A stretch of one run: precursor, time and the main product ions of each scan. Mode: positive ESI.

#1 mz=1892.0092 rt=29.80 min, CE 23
1465.298;100.0 1379.882;97.9 423.116;99.7 342.293;81.1 322.802;93.1 319.196;79.1 289.260;85.5 231.438;98.6

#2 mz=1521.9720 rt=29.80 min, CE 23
1521.965;100.0 1370.202;17.5 1347.183;19.0 1120.648;21.9 815.929;17.2 815.381;16.7 744.649;17.4 435.037;18.8 333.008;17.3 269.557;25.4
244.003;15.8

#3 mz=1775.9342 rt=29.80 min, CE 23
1306.048;86.5 1227.222;91.0 1024.053;77.8 845.224;81.0 805.857;86.7 770.352;89.7 478.957;100.0 426.029;98.6 274.383;83.7 272.170;87.0
262.999;86.5 211.648;93.7 176.091;92.9

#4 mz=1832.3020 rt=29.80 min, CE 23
1185.169;70.1 1008.781;75.9 747.794;68.5 576.493;77.2 472.262;64.8 324.089;61.6 266.617;72.7 262.285;68.8 212.622;64.8 202.066;100.0

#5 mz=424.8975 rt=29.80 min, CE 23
114.009;100.0 51.919;95.9

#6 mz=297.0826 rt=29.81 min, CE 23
280.464;85.2 218.483;95.3 200.706;91.4 76.170;100.0 73.880;83.6 68.228;81.9 66.788;93.9 66.639;85.4 53.959;83.7

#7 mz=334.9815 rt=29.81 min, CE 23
286.804;59.0 205.024;100.0 145.035;53.2 119.069;71.8 88.978;64.5 54.965;58.1

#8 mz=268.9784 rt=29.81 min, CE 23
211.306;59.3 202.065;100.0 139.782;62.8 111.520;53.5 109.386;57.7 77.082;60.0 66.467;62.2 54.633;62.5

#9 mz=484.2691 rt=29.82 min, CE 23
484.276;100.0 437.662;45.4 369.131;51.4 361.791;48.2 218.746;51.9 123.944;44.3 82.969;42.6

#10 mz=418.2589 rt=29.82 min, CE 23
350.891;100.0 140.877;62.1 122.931;69.6 58.067;74.8

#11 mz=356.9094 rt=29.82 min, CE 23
336.706;84.2 279.011;85.5 221.092;100.0 184.183;80.5 107.026;97.2 62.983;72.7 56.056;81.0

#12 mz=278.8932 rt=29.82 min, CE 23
247.432;56.0 112.648;57.1 109.699;55.4 106.002;58.9 81.648;55.2 81.621;71.9 80.948;100.0 70.576;56.1 70.547;53.9 59.582;68.6
53.308;63.4

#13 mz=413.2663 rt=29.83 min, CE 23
413.267;100.0 353.252;24.0 325.386;21.1 202.986;18.8 197.894;20.6 108.018;18.7

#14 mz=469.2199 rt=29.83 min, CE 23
469.219;100.0 294.951;24.3 258.987;23.0 209.218;19.9 145.956;21.0 101.851;28.7

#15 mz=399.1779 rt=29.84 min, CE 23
399.178;100.0 321.954;2.5 216.121;2.3 158.181;2.4 150.170;2.5 98.058;3.0 90.001;2.3

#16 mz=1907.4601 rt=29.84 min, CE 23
1166.004;68.3 514.372;64.6 424.667;58.6 202.089;100.0

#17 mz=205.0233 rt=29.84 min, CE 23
205.023;100.0 88.978;14.5 53.060;9.3

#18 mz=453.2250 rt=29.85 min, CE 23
453.224;100.0 370.260;42.8 256.709;35.7 141.022;39.4 110.866;37.0 81.063;34.7 80.930;46.2

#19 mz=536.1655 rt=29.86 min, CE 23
503.108;21.3 469.266;19.7 451.069;21.3 299.062;100.0 294.898;22.0 292.913;18.1 289.328;20.1 281.051;28.0 258.115;18.7 230.003;19.8
88.978;22.3

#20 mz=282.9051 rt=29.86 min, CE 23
187.430;91.2 158.702;87.5 125.561;86.6 119.920;75.8 106.782;96.8 83.669;100.0 81.483;86.0 55.147;85.6 55.108;91.4

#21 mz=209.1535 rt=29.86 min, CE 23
209.153;34.3 135.080;100.0 69.007;7.0

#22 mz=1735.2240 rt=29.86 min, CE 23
1369.889;70.4 1303.104;60.3 1091.990;73.3 990.010;62.5 764.544;64.4 697.133;60.0 545.709;57.3 508.779;58.7 436.171;64.2 267.075;64.5
202.089;100.0 168.259;53.9

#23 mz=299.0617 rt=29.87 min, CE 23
299.062;100.0 295.986;42.3 193.948;40.2 191.096;42.7 151.061;46.0 116.131;50.8 77.887;45.2 67.881;50.9

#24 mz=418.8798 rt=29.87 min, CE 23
363.270;53.3 350.893;77.2 202.089;100.0 197.929;55.8 195.831;57.5 158.051;54.1 133.049;47.8 110.147;48.8

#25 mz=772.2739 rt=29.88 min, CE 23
664.213;64.4 470.528;74.4 256.093;71.0 231.897;62.5 221.084;98.5 220.772;61.8 195.134;65.9 107.967;79.7 88.978;72.1 80.948;100.0

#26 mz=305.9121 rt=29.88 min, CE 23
239.745;95.9 235.275;78.7 226.830;82.9 116.728;99.3 104.320;100.0 103.341;81.2 97.251;84.9 91.421;82.2 90.750;91.0 66.126;77.5
61.463;91.7 60.578;79.3 59.301;72.4 58.243;77.3 55.557;82.5 54.332;91.9

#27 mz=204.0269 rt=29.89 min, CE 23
204.027;100.0 134.031;10.0

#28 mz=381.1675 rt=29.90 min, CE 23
381.167;100.0 229.515;6.8 204.467;8.1 131.748;7.6 109.397;8.2 68.777;6.6 59.151;6.4 58.262;8.1

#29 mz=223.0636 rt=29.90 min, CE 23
223.063;100.0 156.879;12.0 153.014;11.8 135.080;11.0 135.042;10.5 121.918;11.2

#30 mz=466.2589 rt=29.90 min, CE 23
435.939;89.7 298.589;98.5 117.411;100.0 79.306;90.3 55.546;92.6

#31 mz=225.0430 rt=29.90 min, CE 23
225.043;100.0 186.130;28.3 183.134;29.2 169.120;28.3 110.096;28.1 58.058;29.5

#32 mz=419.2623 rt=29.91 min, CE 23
411.352;100.0 165.093;90.3 116.141;86.0 88.978;90.3 68.999;93.4

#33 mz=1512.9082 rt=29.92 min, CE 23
1292.690;90.5 1206.189;98.1 1172.674;100.0 399.179;83.3 216.941;99.3

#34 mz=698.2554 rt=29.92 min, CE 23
457.357;28.7 369.122;100.0 361.658;23.4 351.980;21.6 299.062;28.0 295.103;56.5 239.094;69.1 224.919;22.8 221.084;30.3 146.931;26.9

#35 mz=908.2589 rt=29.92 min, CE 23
558.216;88.8 557.450;86.6 431.366;100.0 420.972;92.1 222.023;79.2 107.967;94.0

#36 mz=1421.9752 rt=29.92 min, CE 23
1421.973;100.0 865.669;16.6 718.326;16.0 708.432;16.1 482.805;18.3 396.000;18.0 357.248;14.6 351.787;17.1 237.911;17.2

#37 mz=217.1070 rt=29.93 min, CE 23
217.107;100.0 155.070;26.1 76.925;13.8 49.946;13.9

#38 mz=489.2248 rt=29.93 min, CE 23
489.225;100.0 279.317;6.8 276.136;7.2 177.867;9.0 92.927;7.6

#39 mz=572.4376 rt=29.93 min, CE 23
555.033;50.9 374.276;49.9 202.089;100.0 126.093;65.2 94.960;49.2 89.074;54.5 74.971;62.9

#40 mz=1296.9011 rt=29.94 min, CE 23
1263.718;92.6 1261.346;100.0 1155.584;94.2 1096.353;79.8 986.907;95.2 475.032;73.1 370.445;74.1 255.239;73.6 236.116;81.7 182.846;76.0
135.005;76.3

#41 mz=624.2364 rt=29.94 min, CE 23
519.144;72.5 495.488;64.5 469.672;58.4 447.897;64.9 325.827;57.7 295.103;89.3 239.095;100.0 225.044;73.8 89.079;59.2 70.957;61.1

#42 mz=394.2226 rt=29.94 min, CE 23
255.985;88.4 227.843;100.0 105.136;80.7 74.063;90.4 67.036;80.1

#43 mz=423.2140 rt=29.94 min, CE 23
423.214;100.0 287.710;8.6 122.830;7.0 68.902;7.8 51.040;8.9

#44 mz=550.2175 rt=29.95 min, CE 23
513.439;92.5 265.937;86.7 197.149;100.0 120.986;82.4 96.110;93.5

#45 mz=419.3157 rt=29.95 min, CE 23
371.789;85.3 350.893;100.0 333.852;78.8 272.130;78.6 228.041;77.5 218.806;84.0 179.938;75.1 178.797;94.7 91.868;93.4 91.038;83.5
56.035;74.0

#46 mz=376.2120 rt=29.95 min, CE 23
293.311;22.5 203.085;100.0 115.513;23.5 107.780;22.1 75.778;22.9 57.644;22.6

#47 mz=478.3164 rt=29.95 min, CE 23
202.066;100.0 110.138;51.5 62.993;57.1 60.950;54.0

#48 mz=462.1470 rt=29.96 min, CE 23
422.025;76.8 407.237;79.6 282.980;86.7 210.055;100.0 207.128;88.3 96.980;72.2 62.970;79.1 54.988;87.7

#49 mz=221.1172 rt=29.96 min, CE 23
221.117;100.0 145.884;5.2 119.977;5.3 90.977;31.8

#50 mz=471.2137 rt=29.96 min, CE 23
471.213;100.0 376.016;18.2 326.999;18.5 310.028;18.1 309.116;19.5 233.779;16.9 211.975;17.4 113.141;19.0 60.914;17.6

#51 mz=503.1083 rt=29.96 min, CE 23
500.107;16.0 415.036;86.9 411.991;18.2 318.106;16.2 299.062;99.7 281.051;30.9 232.747;19.8 203.085;100.0 179.175;16.1 167.055;23.7
149.045;19.1 122.094;17.5 98.133;17.6 53.967;16.1

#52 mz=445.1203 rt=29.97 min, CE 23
431.262;34.8 359.028;100.0 228.936;37.8 195.809;35.8 73.078;32.7

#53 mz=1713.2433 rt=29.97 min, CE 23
1343.706;80.2 727.440;90.7 696.189;95.9 304.921;89.3 300.210;80.7 244.910;76.3 211.091;100.0 176.397;78.3 172.885;92.0

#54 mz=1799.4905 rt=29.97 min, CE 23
1492.516;100.0 1218.075;86.9 1171.470;85.0 638.583;85.6 425.633;85.1 341.371;75.7 204.469;79.9 154.431;82.1

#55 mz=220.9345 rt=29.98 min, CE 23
141.095;23.8 136.181;22.6 118.963;24.9 108.100;19.3 90.977;100.0

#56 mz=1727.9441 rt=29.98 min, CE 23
1257.887;67.7 629.918;67.8 446.256;74.9 352.710;62.7 279.817;61.5 202.066;100.0 153.337;67.3

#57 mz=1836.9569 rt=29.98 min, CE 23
1338.254;86.2 1186.529;89.8 906.087;100.0 893.649;87.0 404.439;95.1 374.523;92.7 370.454;84.6 246.178;78.9 184.757;94.8 182.566;95.4
178.259;89.7 178.250;86.3

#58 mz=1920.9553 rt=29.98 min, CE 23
1238.562;71.6 1089.064;72.3 978.939;68.7 537.864;74.9 447.858;66.6 344.304;100.0 286.553;86.0 203.218;70.0 175.464;69.6 152.096;77.2

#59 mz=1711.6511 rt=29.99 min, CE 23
1313.418;86.8 1234.727;85.7 577.042;79.5 500.759;71.8 449.888;90.6 447.142;100.0 341.982;77.1 284.581;92.3 151.913;76.4

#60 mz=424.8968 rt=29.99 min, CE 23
396.115;94.3 313.211;100.0 221.814;81.0 209.978;91.4 201.050;98.7 84.065;100.0 80.021;82.5

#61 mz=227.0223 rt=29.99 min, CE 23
194.987;97.0 118.138;93.4 79.893;83.2 63.024;88.9 57.080;100.0

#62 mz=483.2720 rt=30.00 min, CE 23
408.049;100.0 368.054;96.1 266.249;94.9 92.044;97.9 84.094;86.7

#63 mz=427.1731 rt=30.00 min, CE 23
427.173;100.0 381.705;22.9 292.107;22.7 284.180;25.5

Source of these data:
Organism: Homo sapiens
Instrument: Thermo Orbitrap Exploris 240
Preparation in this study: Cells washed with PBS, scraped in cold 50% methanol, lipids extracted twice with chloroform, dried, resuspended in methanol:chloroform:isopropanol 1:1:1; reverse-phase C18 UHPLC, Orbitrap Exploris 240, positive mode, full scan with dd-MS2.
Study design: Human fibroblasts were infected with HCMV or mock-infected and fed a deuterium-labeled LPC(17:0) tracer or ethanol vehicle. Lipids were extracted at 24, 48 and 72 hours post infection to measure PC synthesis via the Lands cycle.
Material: cultured fibroblast cells
Strain: HFF-hTERT fibroblasts
Time: 48 hours post infection
Treatment: mock infection
Study: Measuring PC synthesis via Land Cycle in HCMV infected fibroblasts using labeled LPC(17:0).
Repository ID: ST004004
